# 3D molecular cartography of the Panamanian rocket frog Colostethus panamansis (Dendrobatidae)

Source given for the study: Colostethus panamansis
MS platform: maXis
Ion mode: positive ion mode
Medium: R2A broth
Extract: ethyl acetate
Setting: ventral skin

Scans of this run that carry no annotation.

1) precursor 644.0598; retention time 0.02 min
191.9570:39 273.9487:41 344.8095:43 385.8422:37 424.0703:49 455.0860:42 479.0197:44 516.1298:55 527.7552:37 532.4988:49 539.8256:38 540.0194:36 602.0319:100 619.0042:52

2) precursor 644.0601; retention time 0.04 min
127.0340:51 209.0847:54 210.1363:51 352.8252:50 352.8641:58 374.9238:50 470.9863:62 476.9746:54 550.8765:50 568.7151:57 602.0181:100 604.9977:69 622.8926:65

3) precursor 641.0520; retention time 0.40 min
148.0000:34 406.7963:27 406.9582:26 409.8551:32 410.8809:28 428.7797:34 445.3992:34 547.1393:27 548.9089:30 575.9521:36 602.0304:100

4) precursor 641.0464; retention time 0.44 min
151.0256:60 200.9556:76 284.9024:79 296.0113:54 364.0392:62 403.9393:64 419.9325:64 475.7647:60 497.8699:62 570.4097:62 602.0256:100

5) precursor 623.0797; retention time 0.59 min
289.9434:8 331.9550:12 351.9620:9 393.9710:23 413.9765:17 415.9726:14 455.9881:18 457.9830:8 475.9947:23 477.9906:43 478.9891:6 540.0073:100 541.0084:10 558.0168:34

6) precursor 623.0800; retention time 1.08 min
289.9445:9 331.9539:10 351.9624:11 373.9640:5 393.9727:21 413.9757:13 415.9781:11 455.9887:18 457.9838:7 475.9942:27 477.9914:38 540.0067:100 541.0074:12 558.0192:29

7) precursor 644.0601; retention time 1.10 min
122.9258:73 124.9218:33 174.9332:25 190.9082:29 207.0501:20 226.9535:90 242.9243:46 244.9212:28 258.8998:100 260.8973:21 274.8745:23 304.9001:35 378.9017:22 446.8943:18

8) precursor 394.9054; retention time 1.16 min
106.9519:11 122.8991:3 122.9246:100 124.9233:11 174.9369:8 190.9100:13 191.0817:4 242.9219:4 244.9259:3 258.9022:9 374.1823:2

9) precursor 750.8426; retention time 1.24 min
122.9244:49 124.9227:7 174.9383:9 190.9120:20 242.9252:47 258.9001:100 260.8981:14 274.8732:28 276.8719:7 326.8885:10 378.8987:10 394.8746:17 462.8639:9 478.8324:7

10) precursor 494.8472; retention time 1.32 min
106.9505:5 122.9240:100 124.9219:11 190.9133:17 206.8875:10 208.9706:3 226.9517:4 242.9285:10 258.8977:9 260.9017:4 274.8779:5 276.8629:3 359.1656:3 381.1923:3

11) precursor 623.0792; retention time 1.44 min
287.9487:5 289.9450:6 331.9550:11 351.9575:9 393.9701:19 413.9780:15 415.9699:9 455.9868:24 457.9870:6 475.9950:23 477.9898:36 540.0057:100 541.0058:13 558.0128:28

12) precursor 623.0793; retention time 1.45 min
269.9354:7 331.9533:15 351.9612:7 391.9752:5 393.9727:26 413.9753:19 415.9727:17 455.9896:21 457.9846:6 475.9922:24 477.9894:38 540.0053:100 541.0111:10 558.0174:29

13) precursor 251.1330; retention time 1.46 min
97.0290:12 102.0548:10 110.0717:100 111.0749:10 140.0782:9 160.0884:25 170.0803:26 178.0947:14 188.0884:26 198.9172:11 216.0866:22 216.9417:15 234.0982:20 234.9479:20

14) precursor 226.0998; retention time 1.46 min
95.0607:12 107.0608:31 119.0604:51 120.0654:15 122.0711:53 123.0567:15 134.0693:100 135.0558:13 136.0833:20 137.0670:19 147.0593:28 164.0802:20 180.0783:82 181.0795:14

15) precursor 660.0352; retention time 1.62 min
159.0760:6 187.0697:5 189.0871:100 190.0891:11 191.0647:10 220.0860:5 301.1081:4 302.0951:6 306.1390:4 316.6727:4 317.1488:13 319.1258:5 320.1004:4 529.1452:4

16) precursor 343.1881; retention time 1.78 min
127.0868:100 128.0906:4 129.1024:6 142.0909:2 155.0820:32 156.0841:4 164.0838:2 169.0989:4 189.0874:35 190.0930:7 191.0883:4 209.0918:6 286.1413:12 287.1433:2

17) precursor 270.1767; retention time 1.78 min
98.0590:7 120.0806:5 141.0669:15 164.1194:7 165.1019:27 166.1036:4 182.1231:3 183.1129:30 184.1217:3 210.1220:44 211.1077:100 212.1115:11 213.1071:3 253.1324:9

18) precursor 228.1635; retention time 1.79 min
98.0601:47 119.0610:8 124.0743:8 125.0736:9 132.9429:8 141.0698:16 141.1019:77 142.0684:11 142.1155:8 166.9460:9 169.0962:100 184.9528:10 196.0634:28 211.1159:11

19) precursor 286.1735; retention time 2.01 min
115.0852:6 136.0758:7 139.0501:13 139.0904:6 151.0595:5 155.0846:6 157.0598:6 176.0768:6 181.0972:100 182.1025:21 208.1032:15 209.0920:73 227.1039:57 228.1035:8

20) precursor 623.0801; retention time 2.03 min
289.9433:6 329.9599:5 331.9559:12 351.9624:9 393.9721:27 413.9763:16 415.9719:14 455.9883:19 457.9831:5 475.9937:24 477.9889:41 540.0071:100 541.0049:13 558.0168:36

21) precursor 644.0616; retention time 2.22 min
112.0506:100 120.9692:7 127.0851:7 129.1089:8 155.0789:15 269.0064:7 286.1522:9 301.1534:8 318.0110:7 324.0594:35 325.0579:8 346.0553:8 403.0603:7 504.3260:7

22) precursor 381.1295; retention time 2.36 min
128.0495:19 140.0529:9 158.0910:10 169.1084:11 185.0412:10 189.0038:20 216.1212:30 218.1507:9 219.0472:100 261.0291:8 261.0909:9 297.1391:11 298.1514:10 319.1008:9

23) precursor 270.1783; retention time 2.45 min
98.0591:5 116.0320:9 120.0849:7 141.0611:9 143.0744:5 164.1119:5 166.9471:12 180.9255:5 184.9549:7 205.1246:5 210.0566:5 211.1084:100 212.1101:19 228.1129:6

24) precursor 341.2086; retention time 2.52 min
116.0736:13 126.0579:8 130.0515:17 147.0776:25 148.0808:7 158.0910:8 169.0930:15 189.0925:7 195.0786:16 195.1141:7 227.1036:12 244.1293:100 251.1092:9 324.1601:6

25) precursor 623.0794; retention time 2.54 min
269.9372:5 289.9446:8 331.9542:12 351.9600:8 393.9715:25 413.9776:17 415.9728:17 455.9871:19 457.9809:7 475.9946:23 477.9886:43 540.0066:100 541.0106:11 558.0178:33

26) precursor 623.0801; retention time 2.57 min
289.9436:8 331.9543:12 351.9592:11 353.9557:7 393.9716:25 413.9771:16 415.9716:13 455.9889:17 457.9821:7 475.9937:24 477.9901:39 540.0065:100 541.0061:11 558.0161:34

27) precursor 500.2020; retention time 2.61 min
211.1091:59 221.0992:23 223.1091:13 239.1047:38 240.1154:14 241.1206:24 258.1503:15 272.1642:12 330.1512:19 348.1561:100 349.1548:16 366.1618:40 464.1393:14 482.1716:11

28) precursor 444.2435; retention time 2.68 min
129.1030:100 130.0834:58 141.1028:32 147.1109:81 167.0841:50 168.0865:45 186.1219:57 187.1093:53 195.0758:79 204.1303:80 205.1370:27 213.0918:65 241.0837:47 260.1288:44

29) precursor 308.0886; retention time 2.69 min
95.0230:10 95.0611:6 112.0505:100 113.0515:14 121.0992:6 129.0733:5 130.0556:10 139.0901:5 147.1145:6 157.9751:5 180.0526:5 195.1035:5 218.9988:5 254.8708:5

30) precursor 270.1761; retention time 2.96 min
110.0702:5 141.0645:7 142.0852:3 148.9386:3 165.1029:16 166.9456:4 169.1316:5 175.1109:5 183.1128:9 202.9668:3 210.1253:7 211.1073:100 212.1128:9 226.1534:3

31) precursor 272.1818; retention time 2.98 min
110.0684:6 111.0551:8 129.1062:6 141.0657:26 165.0991:11 169.1351:11 192.0723:10 197.1097:7 200.9698:10 210.1201:8 211.1088:100 212.1124:26 215.0329:8 258.9735:10

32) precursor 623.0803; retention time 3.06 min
289.9430:7 331.9553:15 351.9586:8 393.9714:24 395.9629:5 413.9788:16 415.9725:13 455.9885:24 457.9811:7 475.9929:24 477.9904:44 540.0067:100 541.0088:12 558.0164:33

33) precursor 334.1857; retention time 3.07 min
109.0781:5 114.0923:16 128.0730:6 130.0572:6 148.0608:12 159.1132:100 160.1126:7 207.1126:6 221.0599:5 234.0800:6 235.0933:5 235.9932:5 236.0987:8 271.1082:7

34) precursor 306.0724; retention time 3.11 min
95.0250:16 112.0506:100 112.0810:5 113.0558:5 129.1031:8 147.0501:5 149.0537:5 150.0679:5 178.0621:22 195.1243:5 208.9798:4 213.0237:6 243.0252:5 261.0443:6

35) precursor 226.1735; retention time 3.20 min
97.0785:10 125.0717:100 126.0324:7 126.0754:9 148.9341:7 153.0781:12 154.0738:41 164.1079:14 181.1356:9 184.9530:15 202.9671:14 209.1295:83 210.1311:7 212.9569:9

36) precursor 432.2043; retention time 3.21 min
129.1016:13 141.1028:8 143.0819:8 145.0603:15 173.0547:27 181.0955:7 189.0865:100 231.0995:15 240.1477:6 275.1222:9 300.0994:6 369.1780:10 387.2213:9 432.1991:10

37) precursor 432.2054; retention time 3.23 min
113.0683:5 129.1042:10 141.1021:5 145.0599:15 156.0827:5 173.0539:21 189.0877:100 190.0953:12 230.1165:5 231.0957:8 328.1451:6 369.1840:9 371.1810:5 387.1991:5

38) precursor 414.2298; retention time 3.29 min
127.0843:27 141.1004:15 147.0735:23 155.0844:26 158.0934:10 169.1005:17 171.0754:20 209.1295:17 226.1545:14 227.1042:22 244.1281:100 245.1329:19 286.1377:14 301.1527:30

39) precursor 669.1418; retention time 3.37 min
112.0509:14 134.0312:25 145.0513:9 163.0618:9 186.9801:10 226.0854:11 234.9965:23 263.9503:8 269.9478:6 346.0422:66 347.0424:9 540.0168:8 622.0286:100 623.0221:8

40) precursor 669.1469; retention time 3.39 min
112.0460:7 134.0332:25 135.0392:7 145.0477:22 178.0596:7 226.0776:22 235.0003:15 346.0425:41 455.9943:8 477.9965:9 494.1624:6 540.0211:7 622.0321:100 623.0340:12

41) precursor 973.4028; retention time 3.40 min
127.0385:12 145.0132:7 145.0522:42 163.0609:100 164.0619:8 175.1179:6 238.0937:7 289.0931:23 324.0570:25 325.1143:82 326.1165:20 454.0508:9 504.9465:7 647.1519:7

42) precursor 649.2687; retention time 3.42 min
109.0291:8 112.0498:100 127.0383:19 145.0499:30 162.0678:8 226.0806:8 289.0992:8 324.0585:13 404.1342:11 427.2457:8 508.4932:7 539.0340:7 546.2561:8 590.0716:10

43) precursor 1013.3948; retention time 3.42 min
133.0925:18 134.0285:18 145.0479:100 163.0612:29 314.0803:19 324.0579:28 325.1013:23 325.1333:26 326.1130:21 346.0394:26 403.1536:17 412.9843:18 416.1256:25 873.9250:16

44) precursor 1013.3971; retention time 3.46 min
146.0541:32 163.0574:33 305.1489:25 325.1141:100 326.1190:24 327.1274:25 328.0244:24 342.9664:25 377.2321:26 425.2125:26 435.1516:26 506.2279:24 558.5712:25 581.6038:27

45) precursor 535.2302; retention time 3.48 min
102.0554:25 129.0645:9 130.0466:13 148.0593:25 167.0833:14 168.0659:11 195.0785:27 213.0911:26 231.0961:65 241.0830:100 259.0937:98 260.0930:13 352.1158:14 370.1233:20

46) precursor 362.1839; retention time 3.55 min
128.0688:15 130.0500:35 146.0999:10 148.0617:46 172.0690:12 175.1153:12 182.0464:13 217.0811:47 218.0791:10 227.0654:10 228.0489:18 263.0901:100 264.0938:12 297.0388:10

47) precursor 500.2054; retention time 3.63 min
128.0711:9 176.1068:10 221.1016:10 237.1250:10 258.1458:10 274.1555:9 275.1609:7 320.1626:12 338.1752:6 348.1538:100 349.1584:37 366.1608:9 475.7385:6 482.1531:7

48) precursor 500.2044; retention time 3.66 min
110.0664:10 111.0623:6 128.0708:12 191.0773:10 296.1887:6 302.1536:13 320.1611:12 348.1583:100 349.1670:18 350.1612:6 362.7682:6 366.1613:19 442.7104:6 482.1557:7

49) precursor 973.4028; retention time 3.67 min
145.0492:43 146.0514:10 163.0601:100 189.0131:7 300.1767:7 325.1133:72 326.1121:19 448.1054:7 467.8989:7 471.0605:7 558.1863:8 572.4993:9 700.0858:6 754.1121:7

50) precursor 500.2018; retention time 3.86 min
127.0863:7 129.1016:7 182.0856:8 186.0988:7 225.0915:14 226.1542:7 258.1371:7 282.1116:7 302.1483:15 344.0424:7 348.1560:100 349.1552:19 366.1642:8 367.1597:7

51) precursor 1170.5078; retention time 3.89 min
127.0418:7 145.0508:19 163.0600:23 163.0878:3 164.0658:14 236.0456:4 247.0818:7 289.0846:4 296.0934:3 325.1139:100 326.1154:12 487.1621:18 728.9429:4 960.1168:3

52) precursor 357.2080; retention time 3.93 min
112.0860:14 115.0876:7 127.0880:30 129.0625:8 143.0817:36 155.0843:25 155.1194:9 171.0753:13 183.0715:8 187.1072:100 209.0960:12 244.1282:32 268.1362:8 286.1526:35

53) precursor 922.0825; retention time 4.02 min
163.0568:76 196.0982:84 229.1191:59 259.1224:75 262.1116:54 325.1111:100 487.1769:58 497.2685:56 505.0670:69 563.8656:56 609.7841:61 613.7759:93 695.2690:76 819.6375:59

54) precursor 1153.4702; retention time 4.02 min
128.0409:7 145.0488:23 163.0670:13 289.0991:6 325.1123:100 326.1203:10 341.0454:5 487.1520:7 487.1814:5 670.3420:5 743.1818:6 771.4965:6 773.9168:6 833.7717:6

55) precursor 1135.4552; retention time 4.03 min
127.0411:6 145.0488:28 163.0629:71 164.0611:6 165.0752:6 266.0685:6 290.0921:11 325.1160:100 477.1874:5 487.1651:6 718.1960:7 771.5764:6 880.7407:7 960.2094:7

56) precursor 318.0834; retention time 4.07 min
109.0541:9 111.0768:9 122.0604:65 123.0648:12 125.0485:100 147.0794:9 166.0494:83 167.0522:11 184.0584:23 193.0902:8 202.0677:8 241.1568:8 263.0401:12 282.0343:9

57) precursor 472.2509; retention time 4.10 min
112.0882:45 115.0848:21 170.0435:45 181.0991:20 187.0691:30 205.0812:68 209.0960:46 251.1105:39 268.1384:78 283.1441:23 297.1620:27 308.1385:42 343.1740:100 344.1825:29

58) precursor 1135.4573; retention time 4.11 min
97.0260:8 145.0519:9 163.0598:55 181.0681:6 271.0865:7 324.1172:5 325.1108:100 326.1198:17 342.1865:5 379.1667:5 472.2035:5 472.2768:7 487.1699:8 528.1364:6

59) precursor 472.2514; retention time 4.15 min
129.0660:29 148.0582:23 170.0470:28 181.0973:27 187.0736:61 205.0807:68 209.0944:42 226.1245:26 240.1423:30 251.1167:39 268.1395:58 308.1342:31 343.1734:100 344.1629:40

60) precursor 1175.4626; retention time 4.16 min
145.0510:36 163.0579:20 243.0206:12 266.0689:11 325.1159:100 326.1197:25 327.1252:37 338.1829:12 434.1131:12 472.2234:21 489.1716:16 497.1460:11 787.5302:11 965.1630:13

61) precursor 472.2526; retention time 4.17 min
112.0876:34 148.0614:35 170.0416:36 181.0953:37 187.0696:47 205.0779:49 208.1086:32 209.0923:97 226.1176:33 240.1455:40 251.1166:61 268.1400:80 343.1727:100 344.1718:57

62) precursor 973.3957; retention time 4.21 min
127.0389:23 145.0501:69 163.0592:61 164.0676:10 289.0982:11 325.1139:100 326.1312:6 327.1216:12 472.2036:8 473.2165:6 480.7982:6 532.0630:6 806.2600:5 839.1479:5

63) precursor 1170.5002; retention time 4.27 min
115.0369:3 145.0518:15 163.0608:29 164.0809:3 181.0686:5 289.0930:4 325.1122:100 326.1123:15 327.1165:4 487.1648:17 488.1683:4 649.2195:6 695.5717:2 811.2859:2

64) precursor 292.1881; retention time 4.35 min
107.0469:28 129.1011:9 136.0670:13 140.0041:9 143.0632:10 146.0590:25 169.0957:16 174.0515:17 202.1245:23 230.1398:26 247.1394:14 258.1341:11 275.1393:100 276.1479:18

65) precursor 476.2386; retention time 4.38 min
133.0592:24 142.0842:17 181.0588:14 182.0469:8 187.1077:100 188.1085:12 215.1033:8 216.1088:7 226.0825:11 227.0656:28 244.0941:20 245.0699:9 247.1432:8 292.1675:20

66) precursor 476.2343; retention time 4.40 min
133.0595:10 142.0855:8 181.0648:13 187.1068:100 188.1081:17 199.0679:13 215.1031:16 227.0654:33 244.0914:15 245.0780:7 262.1018:7 275.1392:26 292.1624:24 473.2117:8

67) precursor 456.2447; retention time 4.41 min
143.0824:33 144.0786:15 155.0812:13 171.0789:54 189.0894:100 190.0866:13 232.1420:15 268.1320:12 286.1362:83 287.1472:10 324.1414:11 343.1560:20 347.9607:10 381.1782:19

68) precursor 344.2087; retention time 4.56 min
117.9600:10 120.0678:8 128.0683:9 131.0482:11 140.0689:8 141.0965:8 145.0575:8 148.0638:13 169.1333:100 189.0558:8 205.1185:8 211.1187:9 247.1274:20 258.1370:9

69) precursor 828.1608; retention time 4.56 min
145.0457:11 207.0735:6 241.0394:5 253.0693:6 325.1187:8 340.0498:5 473.1676:6 478.0675:6 491.1902:6 544.0718:5 604.0447:5 622.0338:11 644.0157:100 645.0093:18

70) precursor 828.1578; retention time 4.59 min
207.0706:11 252.0785:7 289.0742:7 344.0758:8 456.2112:7 503.0692:10 584.7632:8 596.1746:10 622.0170:7 643.8883:8 644.0095:100 645.0138:29 651.4097:8 826.3629:7

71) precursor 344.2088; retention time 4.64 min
116.9642:7 129.1030:6 140.8428:7 148.0648:16 169.1336:100 170.1360:16 187.1016:6 197.1291:12 218.1410:10 226.0638:7 229.1230:10 240.0968:6 247.1226:15 294.1356:8

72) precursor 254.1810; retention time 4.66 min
98.0591:11 112.0837:3 125.0704:20 150.0866:3 166.1334:9 167.1189:45 168.1185:4 176.9628:3 194.1309:25 195.1139:100 196.1144:6 220.1094:3 236.9445:3 237.1363:4

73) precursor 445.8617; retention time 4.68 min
247.8764:7 249.8773:35 250.8748:13 252.8896:9 252.9412:9 265.8893:9 267.8842:73 268.8924:12 270.9316:8 283.8991:13 285.8955:100 288.9055:14 347.8524:9 365.8630:20

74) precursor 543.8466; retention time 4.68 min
189.0963:9 244.1332:13 249.8758:33 250.8770:14 266.8955:11 267.8841:42 270.8911:15 283.8957:10 285.8935:70 288.9041:14 347.8481:24 363.8704:9 365.8583:100 367.8647:12

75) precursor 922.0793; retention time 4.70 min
143.0885:9 196.9636:17 218.9473:9 270.9365:12 332.8882:14 332.9361:10 350.9000:44 365.8546:10 430.8608:100 432.8732:9 445.8203:22 448.8781:15 528.8417:8 531.9246:9

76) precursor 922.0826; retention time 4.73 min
163.0610:11 241.0693:11 262.0388:11 288.1516:11 325.1110:27 332.8862:51 350.8950:67 430.8618:100 432.8751:15 445.8289:36 448.8819:18 528.8430:18 530.2274:13 789.9773:13

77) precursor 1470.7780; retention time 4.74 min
196.9594:100 198.9653:10 254.1627:7 283.0652:13 294.2414:7 294.9406:66 392.9134:76 490.8907:69 588.8694:76 686.8436:39 688.8596:7 784.8203:30 882.8007:8 980.7749:10

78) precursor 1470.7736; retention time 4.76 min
185.1021:7 186.1009:6 196.9607:91 294.9370:83 381.0433:7 392.9188:100 402.1842:8 490.8911:73 588.8688:62 590.8615:6 686.8416:33 784.8217:24 882.7960:9 980.8022:10

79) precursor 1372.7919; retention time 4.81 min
185.0923:4 196.9601:48 294.9399:75 296.9517:6 392.9156:100 490.8905:61 588.8665:42 686.8477:15 772.9180:4 784.8238:9 870.9351:3 882.7930:5 980.7862:5 1078.7494:3

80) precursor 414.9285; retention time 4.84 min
120.9660:100 138.9743:4 143.0826:8 149.0630:19 155.0792:6 169.0980:4 218.9464:23 244.1332:16 245.1351:7 256.9506:3 301.1474:3 318.8987:4 336.9014:7 339.1608:6

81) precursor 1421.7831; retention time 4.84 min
98.9835:9 196.9603:100 283.0719:6 294.9378:72 392.9137:74 394.9184:6 490.8927:55 588.8746:59 686.8422:34 784.8105:15 784.8441:15 786.8268:6 882.8027:17 980.7757:9

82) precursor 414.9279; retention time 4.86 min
120.9662:100 149.0590:12 171.0745:4 218.9423:18 244.1253:16 245.1051:4 245.1267:6 268.1278:6 301.1576:5 311.1671:6 330.1941:4 336.9100:5 339.1681:8 380.0849:4

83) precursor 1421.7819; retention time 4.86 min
98.9823:10 196.9612:89 294.9384:100 296.9488:4 392.9162:65 490.8875:41 543.8110:5 588.8666:28 686.8455:26 783.2050:5 784.8321:11 882.8026:13 980.7848:10 1078.7537:8

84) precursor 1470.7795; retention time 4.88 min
196.9611:100 294.9382:89 381.0464:4 392.9173:100 490.8913:86 492.8857:7 494.9050:4 588.8705:63 686.8474:43 784.8187:20 882.7997:17 980.7734:7 1078.7532:7 1176.7181:5

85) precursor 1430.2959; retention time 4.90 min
98.9834:14 196.9625:71 218.9452:14 294.9397:100 392.9128:42 409.9486:10 414.9095:14 490.8909:32 507.9125:10 605.8931:11 806.7993:16 882.8063:11 899.8086:11 997.7922:17

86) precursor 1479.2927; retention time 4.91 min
196.9613:100 294.9425:65 392.9171:42 490.8861:24 588.8730:28 610.8458:9 686.8344:12 784.8326:11 806.7999:8 882.8120:8 899.8112:14 980.7775:7 1002.7492:8 1095.7855:13

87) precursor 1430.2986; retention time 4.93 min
98.9891:12 196.9612:99 294.9391:100 392.9143:66 490.8930:34 507.9175:17 588.8768:12 605.9034:20 641.7715:12 686.8458:16 784.8186:15 806.7949:12 899.8082:17 1095.8057:13

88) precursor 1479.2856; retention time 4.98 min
98.9841:11 116.0095:9 196.9618:100 294.9374:67 392.9121:51 394.9171:8 409.9461:16 414.8915:11 490.8944:24 686.8396:12 703.8710:14 882.7919:12 890.6528:12 904.7968:10

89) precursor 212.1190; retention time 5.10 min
98.9844:10 99.0634:8 108.0445:7 125.0718:100 126.0727:10 134.0641:7 140.0946:5 152.0381:5 153.0640:12 170.0988:4 187.9306:6 195.0758:18 196.0761:5 206.8099:5

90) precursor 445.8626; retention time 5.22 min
169.9097:6 171.1116:7 185.0906:6 226.1490:6 249.8746:35 250.8822:9 266.8893:8 267.8838:36 268.8905:24 270.9309:14 285.8958:100 345.1853:8 347.8564:21 365.8704:27

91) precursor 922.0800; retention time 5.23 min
196.9661:23 240.9251:13 316.1201:13 325.1181:29 336.8869:12 350.9010:48 380.1754:12 416.8486:13 430.8630:100 433.9701:14 445.8253:13 487.1618:13 487.1884:19 789.9789:15
